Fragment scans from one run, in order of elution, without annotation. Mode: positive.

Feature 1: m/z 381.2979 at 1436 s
#Mass|rel. int.
109.1311|39
112.9884|86
127.0646|210
141.1054|22
151.1127|31
153.1267|32
165.1100|27
169.1739|57
172.1714|24
193.1951|22
205.1809|47
221.2340|26
225.2634|42
237.0823|31
241.1979|36
251.2568|40
255.2558|37
257.2845|41
259.1477|36
271.3076|28
277.3092|160
279.2924|34
285.1727|36
293.3465|52
317.3808|30
319.2463|58
321.3377|94
325.4052|39
335.4167|63
337.1958|25
339.3012|58
345.3357|131
349.4333|32
350.3156|38
363.4437|1000
364.2762|73

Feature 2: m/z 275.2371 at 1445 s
#Mass|rel. int.
74.0334|14
107.0077|140
109.0751|19
111.1445|98
121.0464|14
122.9962|358
131.1444|20
137.0682|72
149.1329|119
151.0967|22
153.0252|26
161.0751|21
163.1263|63
167.1143|17
173.1281|26
177.1974|96
179.0590|34
188.2264|25
189.1232|55
191.1637|222
193.1864|58
201.0651|79
203.1737|38
205.2017|22
213.0238|15
215.1806|46
217.2708|32
219.2149|42
229.1999|32
231.2481|29
232.9836|11
239.1012|20
240.1534|21
247.2361|51
257.1831|1000
258.2122|44

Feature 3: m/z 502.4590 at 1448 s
#Mass|rel. int.
140.0258|65
251.2116|37
277.2575|12
363.3806|389
389.4435|77
390.3842|1000
391.4334|16
484.4530|11
485.3893|33

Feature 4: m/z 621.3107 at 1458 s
#Mass|rel. int.
392.3804|15
415.2236|21
433.2266|14
565.3562|1000
566.3650|250
586.4196|11
602.5375|13
603.6320|57
612.8931|14

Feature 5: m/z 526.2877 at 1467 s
#Mass|rel. int.
104.1068|235
105.1101|71
133.0860|25
167.9797|165
184.0734|480
185.0770|187
185.9913|13
186.0777|122
343.3140|12
465.2346|817
483.2473|27
507.3637|11
508.3657|85
526.2872|1000

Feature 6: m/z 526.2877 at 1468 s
#Mass|rel. int.
168.0298|21
184.0260|86
185.1104|46
186.0751|28
283.3339|10
463.5398|32
465.3176|1000
466.3449|36
480.7063|15
481.5738|11
506.5772|39
507.5222|25
508.5031|667
509.4881|156
516.9800|11
518.1371|261

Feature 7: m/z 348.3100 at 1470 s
#Mass|rel. int.
87.0836|241
107.0983|102
111.0011|78
112.0028|120
112.9331|210
127.0858|109
133.0743|776
134.0101|178
141.0154|231
151.0165|1000
152.1704|739
156.1775|96
179.2065|181
185.1154|181
191.1077|174
195.0656|87
199.0777|161
205.1149|131
222.1910|338
223.2772|226
230.1705|135
231.1985|231
246.1180|116
253.1021|106
256.8439|115
262.2429|164
270.2722|114
272.9784|221
274.2157|413
286.3132|818
288.2637|241
292.2765|157
303.2727|116
307.0251|148
313.3705|285
316.3945|268

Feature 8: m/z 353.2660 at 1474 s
#Mass|rel. int.
81.0632|79
85.0381|19
97.1020|80
109.0587|386
121.1237|39
123.0545|490
125.1152|152
127.1394|102
137.0706|183
139.1642|67
151.1064|727
153.1334|31
165.1380|349
167.1375|67
169.1654|23
179.1525|159
181.1396|26
191.1518|314
193.1737|520
209.1997|57
211.2368|72
231.1732|30
233.2517|172
237.2149|21
239.2958|49
269.2661|50
275.3114|192
277.2718|54
279.2255|43
281.3406|27
293.3203|136
295.3494|77
297.3298|73
311.3200|46
334.3666|32
335.3483|1000

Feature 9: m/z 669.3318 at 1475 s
#Mass|rel. int.
181.0258|103
245.0942|33
283.1086|24
301.1565|89
313.1197|75
369.1823|719
376.2570|12
383.1972|12
501.1432|45
557.2064|342
613.2682|1000
637.3091|12
669.3311|390

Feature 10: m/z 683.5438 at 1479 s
#Mass|rel. int.
221.1083|96
231.1957|102
266.9546|214
295.1267|72
301.2761|80
341.1019|94
353.1958|132
355.1338|179
370.1294|100
429.0873|731
435.4493|69
438.3660|70
516.8317|76
534.2787|232
554.5349|93
562.1132|96
567.2123|87
577.2881|69
585.9319|121
598.2814|206
599.1746|119
609.4827|108
623.5699|154
625.5243|156
627.4893|187
628.3757|117
630.8852|147
634.1680|89
638.4962|169
647.6003|192
648.7256|81
651.6748|106
658.7695|90
665.6003|766
666.3638|1000
675.6423|118

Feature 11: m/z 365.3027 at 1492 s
#Mass|rel. int.
97.0248|99
109.0990|37
121.0823|55
123.0825|117
137.0409|95
153.1753|45
163.1802|56
165.1823|50
179.1430|55
197.1644|40
201.2014|52
205.1885|35
207.1788|32
217.1937|51
219.1661|31
243.1095|87
253.2206|111
267.1436|34
269.2908|48
277.2589|69
280.1571|66
287.2784|39
289.2740|71
291.3192|56
303.2988|80
304.3796|33
305.3306|129
307.3506|95
309.3321|45
319.3863|55
320.3995|32
321.2088|52
335.3954|37
337.4024|50
347.3057|1000
348.4178|201

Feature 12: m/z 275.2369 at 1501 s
#Mass|rel. int.
95.0848|38
107.1213|59
109.1049|45
111.0818|15
121.0485|33
123.0129|204
131.1010|15
133.1279|44
135.0984|55
136.1168|19
147.0681|34
149.1369|144
149.8268|17
151.1485|128
161.1989|83
163.1493|44
165.0880|638
165.9831|21
173.2078|43
175.1877|58
177.2297|87
179.1963|35
189.1496|20
191.2314|192
201.2047|126
215.2416|69
216.2557|19
217.1485|62
219.2179|132
229.2767|20
231.1817|46
233.1996|39
247.1982|35
248.3143|22
257.2161|1000
258.1861|73

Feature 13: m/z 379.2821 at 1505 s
#Mass|rel. int.
123.1466|24
148.8568|30
151.0577|31
169.1117|22
177.1090|42
193.2406|48
211.2564|20
219.1999|28
225.2608|33
233.1720|40
235.1594|31
239.2036|20
243.2774|25
250.2799|21
251.1920|29
261.2046|21
263.2429|25
281.1538|33
301.2598|34
305.2380|48
309.3344|19
313.3134|32
319.2356|474
320.3581|34
321.2829|81
322.2125|21
323.3230|162
334.3511|1000
335.2797|31
336.3395|42
343.4160|38
352.3102|19
361.3383|815
362.2623|113
363.1786|18
371.0056|64

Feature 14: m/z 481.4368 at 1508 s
#Mass|rel. int.
151.1044|48
197.0727|56
199.2089|54
207.1147|46
215.2443|46
232.8225|49
253.2026|102
255.2308|60
263.2887|47
293.2720|79
297.2303|54
301.2652|57
307.2812|59
319.3199|79
327.2618|47
337.3375|88
349.2244|79
363.2796|50
377.2105|51
393.3760|153
397.1992|50
418.2495|69
419.4029|58
421.3961|458
423.3136|237
424.3284|65
425.2862|153
431.7844|78
435.3119|61
436.4598|104
437.4267|61
439.2316|107
445.5274|229
463.4485|1000
464.4530|898
465.5652|175

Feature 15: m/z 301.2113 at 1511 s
#Mass|rel. int.
97.0526|67
109.0874|98
122.9838|67
126.1479|32
135.0770|132
137.1508|87
147.0248|47
149.1024|51
161.0902|49
163.1243|134
173.0539|98
184.1818|70
189.1274|57
191.2465|69
197.0118|69
199.1927|61
201.2176|48
203.1789|100
205.2005|53
207.2303|63
213.1062|86
217.1656|122
219.1431|84
230.1816|34
231.2731|69
240.2557|402
241.0646|108
243.2653|31
245.1760|169
255.2683|158
259.2365|149
265.2657|130
269.2596|129
270.0262|36
283.2625|1000
284.2585|413

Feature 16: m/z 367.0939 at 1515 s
#Mass|rel. int.
95.1094|57
97.0001|49
109.0306|100
111.0796|99
123.0819|304
125.0944|72
137.0475|55
151.1020|64
153.1160|56
163.1920|52
165.1787|66
171.0572|34
177.1443|46
179.1082|32
181.1600|46
191.1626|33
193.1771|59
205.1995|47
207.2212|63
219.1979|56
223.0820|50
235.2105|84
264.2431|32
265.2347|38
289.3313|47
293.0422|51
303.2651|61
307.2443|214
308.9965|1000
310.2335|57
311.2906|119
321.3002|37
331.3587|182
340.0459|421
349.3843|663
350.3226|65

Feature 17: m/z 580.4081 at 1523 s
#Mass|rel. int.
101.0866|45
179.8105|40
259.7866|36
291.1947|374
301.2111|1000
302.2148|485
334.9960|42
356.2333|143
375.2500|140
376.2595|207
385.0487|44
412.2950|339
440.2899|482
496.3539|438
575.1729|40

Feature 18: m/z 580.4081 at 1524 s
#Mass|rel. int.
183.1418|13
291.2676|22
301.2506|675
302.3144|309
303.3418|14
311.3575|17
325.1395|20
376.4060|18
405.3397|13
440.3963|29
443.1563|19
447.4313|13
453.3411|14
461.8184|13
478.3440|19
489.5858|20
492.5433|13
496.4837|1000
497.5718|85
502.4992|14
517.5320|66
520.4359|21
522.4960|49
524.4692|140
525.3113|231
527.5419|15
535.4691|54
536.6304|24
537.4529|27
544.5928|21
545.3692|17
550.6617|50
562.5930|249
563.6534|76
564.7918|15
571.6461|109

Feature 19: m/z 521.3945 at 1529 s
#Mass|rel. int.
165.0260|62
193.0670|36
265.0456|66
280.0594|36
289.2038|42
297.2997|33
301.3422|39
349.4039|48
379.3997|33
401.3933|103
417.4568|79
420.4649|64
421.9058|108
424.3022|38
430.4794|55
431.3422|73
433.5261|132
436.3474|33
437.1555|59
447.4989|154
458.5348|65
461.4188|980
462.3753|147
463.2613|176
464.1340|72
465.4241|93
473.3199|46
475.4892|87
476.4172|57
478.2673|40
479.4163|39
489.4189|36
492.2453|79
493.4257|86
503.5611|1000
504.5415|512

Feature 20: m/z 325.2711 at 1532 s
#Mass|rel. int.
109.0886|14
137.1303|11
174.9771|16
183.1136|20
193.1013|13
199.2240|15
207.1310|12
230.1334|12
241.2709|14
251.0534|101
254.1778|12
265.2998|20
266.1595|29
267.3070|131
279.3148|13
280.3312|12
281.3272|33
282.3457|27
285.2558|23
290.3433|53
298.2919|1000
299.2308|16
308.3809|285
309.2517|47

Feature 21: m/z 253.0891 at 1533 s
#Mass|rel. int.
83.0636|11
95.0267|21
113.0810|23
122.8779|50
127.1058|36
127.9547|11
133.0380|37
137.0721|17
139.1340|67
141.1406|19
147.1738|15
151.1515|116
153.0515|15
167.1617|83
169.1418|66
175.1923|60
177.0978|42
193.1084|118
194.2099|28
195.2295|179
197.1935|90
207.2555|157
209.0730|21
211.1903|173
221.1871|23
233.1734|19
235.2076|1000
236.1750|65

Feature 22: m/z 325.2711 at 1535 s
#Mass|rel. int.
95.0941|28
99.1058|24
109.0625|62
111.0968|75
137.0223|32
149.1319|39
151.1136|36
157.0926|16
163.0914|21
167.1386|14
171.1886|14
177.2036|21
179.1754|30
181.1014|20
185.0813|20
191.1880|40
193.2051|24
195.1657|14
205.1478|39
219.2759|23
223.2102|22
225.1684|55
239.2334|21
241.0786|16
247.2021|18
263.2156|34
265.2459|80
267.2811|50
269.2513|32
275.3271|26
279.2867|30
280.1648|36
281.1823|24
282.3495|16
307.3037|1000
308.3522|125

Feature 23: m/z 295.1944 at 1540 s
#Mass|rel. int.
95.0851|10
97.1011|7
109.1008|13
111.1170|6
123.1168|13
137.1325|6
151.1482|9
295.1941|1000

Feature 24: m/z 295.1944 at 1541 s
#Mass|rel. int.
67.0908|25
69.0998|28
84.9676|29
94.9881|84
97.1176|183
109.0290|217
111.1085|45
113.0713|26
123.0878|67
127.1366|101
137.0547|56
138.9826|26
149.0607|41
155.1006|46
171.1371|124
179.1167|116
191.1371|37
193.1589|69
195.1008|38
207.0999|44
211.1067|48
217.1667|49
221.1863|60
222.1052|56
225.2558|110
235.1855|116
235.9884|31
237.2467|75
239.2333|79
249.2863|84
253.1823|62
259.2879|69
263.1438|72
267.2997|43
277.2406|1000
278.2028|111

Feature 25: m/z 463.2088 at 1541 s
#Mass|rel. int.
123.1175|13
206.9763|16
207.9751|30
208.9842|39
222.9772|41
223.9780|256
224.9788|1000
351.8206|11
445.3611|13
459.1772|37
460.1883|24
461.1936|97
463.2093|255

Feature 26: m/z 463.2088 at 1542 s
#Mass|rel. int.
120.9218|31
151.0733|69
166.0404|40
207.0668|44
257.2399|48
277.1374|39
281.2429|39
291.3153|45
305.1295|61
308.0126|39
309.0452|34
310.3451|38
322.3742|51
337.3507|47
341.3047|51
347.4213|35
361.4482|33
363.3433|55
373.3925|32
376.3876|167
378.0038|39
389.2396|130
390.3431|77
402.4671|61
403.4673|279
415.4695|41
418.4283|92
421.4918|71
427.5261|187
428.3166|37
432.3997|49
444.4620|86
445.4634|1000
446.2417|709
454.9117|36
460.4257|48

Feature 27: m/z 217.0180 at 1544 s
#Mass|rel. int.
89.0617|26
95.0908|19
111.0229|132
118.9548|116
129.0514|36
143.1863|68
147.1219|120
155.1063|452
157.0586|1000
158.0458|165
159.0475|84
161.0315|19
171.9581|103
173.1042|823
175.1318|589
176.1116|78
183.2180|102
199.0244|628

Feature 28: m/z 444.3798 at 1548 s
#Mass|rel. int.
125.1005|57
164.9499|99
192.0659|47
224.0020|76
241.2525|68
263.2995|51
272.2444|48
301.3155|114
302.1763|105
311.2754|180
323.1281|80
324.3664|259
325.3669|1000
328.1498|63
333.3548|80
341.1972|101
346.2463|70
351.9077|88
355.2710|56
358.9935|304
360.1778|61
363.3834|78
370.3534|72
381.3506|156
384.2828|94
385.2257|153
386.2356|224
388.3516|82
389.4760|87
398.4590|120
399.3923|136
408.4263|70
426.3006|514
427.3826|535
428.1663|128
429.1740|277

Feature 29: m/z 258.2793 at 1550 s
#Mass|rel. int.
62.0361|52
71.0106|47
90.0570|188
100.1140|26
107.0715|22
109.0120|138
122.0968|26
128.1172|36
156.1106|69
159.1280|107
167.0815|15
171.9465|28
174.1519|167
180.1924|118
197.2028|32
198.1902|261
200.1158|80
202.1744|84
213.1284|47
213.9937|17
216.2643|26
218.1956|32
223.2587|156
224.1286|33
233.0308|46
240.2625|1000
241.1684|333
242.0331|39

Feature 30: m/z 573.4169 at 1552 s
#Mass|rel. int.
104.1065|108
107.0399|54
128.9116|53
243.9964|52
260.2245|55
426.3278|112
439.2988|55
480.9603|69
484.2104|57
514.2977|141
573.4120|1000

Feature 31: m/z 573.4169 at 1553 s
#Mass|rel. int.
191.1122|265
218.1674|293
247.2474|193
257.1842|292
292.2250|276
299.3230|236
300.3155|307
309.3623|234
311.3068|198
317.0742|288
328.2682|268
372.3525|184
413.6574|229
416.2612|158
427.4289|170
447.4028|158
453.4456|259
455.2784|238
487.2769|294
488.0818|163
496.7214|271
513.2382|535
514.2932|646
515.5173|841
527.3484|407
528.5324|281
529.5287|188
530.4911|238
537.5193|225
538.4770|389
541.6274|160
554.5667|335
555.6375|1000
556.5425|782
565.1956|524
567.5073|414

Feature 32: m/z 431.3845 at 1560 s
#Mass|rel. int.
81.0015|12
95.1015|33
107.0175|34
109.0508|27
117.0200|13
121.0636|14
127.0014|11
130.9666|44
133.0610|16
135.0569|20
147.0274|22
149.0667|38
163.1149|99
173.0918|316
175.1655|14
180.2257|16
181.1189|27
191.1312|91
193.2188|20
198.1757|56
208.1749|30
209.1180|145
211.1674|17
226.1244|78
227.1528|40
228.1818|214
242.8043|36
244.1212|1000
245.0612|20
272.2147|27
311.2643|18
318.9483|13
320.9274|20
385.3129|13
386.3386|43
413.4384|16

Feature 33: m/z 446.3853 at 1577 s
#Mass|rel. int.
113.0191|46
128.9601|80
140.0793|49
153.1397|86
156.0458|44
165.1215|49
255.2723|115
283.3438|44
298.2659|58
302.7581|48
308.2515|123
314.3102|57
327.2365|77
328.1822|57
332.7368|62
355.4259|51
359.3569|92
361.1575|104
362.3826|118
382.3628|103
383.3224|84
386.3250|49
388.7462|59
390.3412|41
392.3870|45
400.8320|216
401.6937|133
402.4368|45
403.4780|49
405.3700|99
411.2871|223
427.3899|53
428.4201|542
429.4384|1000
430.1505|928
437.4905|270

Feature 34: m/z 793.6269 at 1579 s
#Mass|rel. int.
184.1035|66
195.0215|60
251.2110|63
323.2056|60
408.4542|249
428.8008|131
457.2767|65
471.3073|101
481.3904|65
489.2087|79
490.4039|162
516.3302|58
575.0894|53
576.4661|88
589.6351|62
606.7285|111
608.7621|1000
640.4398|76
651.5895|55
652.8036|67
657.2475|91
668.6606|68
671.3904|85
675.7470|100
695.7429|76
696.5912|67
708.3703|229
709.4142|101
735.6089|260
748.9888|81
752.6374|124
758.5397|80
762.6835|75
771.3665|64
775.5300|155
776.9557|84

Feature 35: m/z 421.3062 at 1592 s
#Mass|rel. int.
111.0804|15
123.0840|19
153.0816|16
184.0992|16
193.0594|24
203.2447|15
207.0208|13
239.2015|16
279.2260|24
283.3247|14
291.3355|13
293.2914|24
305.3706|25
309.3257|25
318.3094|24
321.2853|21
323.2878|17
329.3763|17
331.3920|19
333.3905|15
337.0724|19
347.3917|39
358.4155|59
360.7632|14
361.4254|112
363.3007|46
365.4368|36
374.7808|16
375.4330|37
376.3217|1000
380.2132|15
385.3935|64
393.3405|20
403.3730|556
404.3159|89
412.8651|19

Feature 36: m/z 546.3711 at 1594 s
#Mass|rel. int.
173.1600|46
181.1836|45
275.0736|48
293.3255|29
296.9114|43
306.1875|46
321.3016|37
337.3011|47
352.4284|75
381.4461|85
402.0396|26
403.2737|38
408.1766|41
428.4220|50
435.2967|48
459.5380|44
460.2410|30
461.2169|79
462.4417|39
473.2977|31
474.3785|52
483.4111|43
484.8019|62
486.2697|115
487.4507|760
488.4286|78
499.5240|51
501.4333|121
510.6605|55
511.5001|39
526.2534|67
527.6002|39
528.5405|490
529.4450|1000
537.5249|104
538.4550|31

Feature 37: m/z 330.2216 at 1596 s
#Mass|rel. int.
128.9314|28
130.1068|98
165.1782|17
175.0817|60
182.0968|24
197.1489|18
199.1639|25
210.0395|28
212.9656|23
214.0472|15
224.1125|13
228.0034|18
229.2066|58
242.2191|48
243.1563|19
245.1430|35
246.1580|29
252.1848|32
253.1803|105
254.2140|148
255.0310|68
256.2919|117
257.1063|69
258.2847|29
268.1136|21
270.3204|1000
271.3136|19
272.2076|47
285.2596|175
290.0303|16
294.2371|100
295.3531|27
296.2914|20
303.2368|71
312.3731|544
313.3820|323

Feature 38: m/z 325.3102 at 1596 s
#Mass|rel. int.
95.0851|336
97.1008|213
99.0801|111
107.0857|91
109.1009|347
111.0800|118
111.1167|232
115.0760|39
121.1009|211
123.1167|450
125.0962|55
125.1323|76
127.1122|34
128.9531|52
129.0910|223
135.1168|158
137.1323|273
139.1115|95
149.1325|128
151.1480|77
153.1278|57
157.1224|174
163.1481|177
165.1640|93
171.1380|73
177.1640|90
181.1583|66
191.1780|43
205.1958|60
249.2563|68
265.0172|50
265.9878|115
266.9898|104
289.2886|100
307.2993|194
325.3076|1000

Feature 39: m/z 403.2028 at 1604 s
#Mass|rel. int.
123.1321|13
126.9941|12
151.0869|16
163.0363|15
177.1850|39
189.1783|12
191.1914|15
197.0984|13
207.2089|17
209.2368|13
211.1236|18
221.1952|11
253.3196|14
263.2987|11
271.1349|15
283.3048|184
284.3428|24
289.3625|18
291.2018|68
315.1539|12
318.1215|11
329.0461|181
333.3037|11
343.0962|25
344.2589|13
345.1959|51
347.1286|1000
348.2278|79
357.4152|17
359.2390|10
367.3812|15
375.4215|16
384.3757|28
385.3408|268
386.4002|47

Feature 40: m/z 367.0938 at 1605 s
#Mass|rel. int.
95.1092|56
97.1236|63
111.1434|49
123.0216|163
125.1357|39
137.0641|92
149.0900|42
153.0481|31
165.0821|76
177.1181|31
181.1250|43
191.1050|66
193.1765|81
213.0668|34
219.0916|35
221.2678|41
223.2339|52
235.1919|37
237.1677|48
251.2806|43
253.2561|30
275.2989|46
279.3087|81
293.3015|66
299.2800|58
301.3242|45
307.3406|126
309.0700|1000
311.1673|117
323.3140|43
331.4012|152
335.2203|80
340.1461|303
348.3215|117
349.3746|842
350.3608|85

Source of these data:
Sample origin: Homo sapiens
Instrument: LTQ Orbitrap Velos
This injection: material: primary lung fibroblasts; time: 36 h; method: lipidomics LC-MS/MS, positive mode, HSS T3, LTQ Orbitrap Velos; treatment: mock infection (no virus)
Project: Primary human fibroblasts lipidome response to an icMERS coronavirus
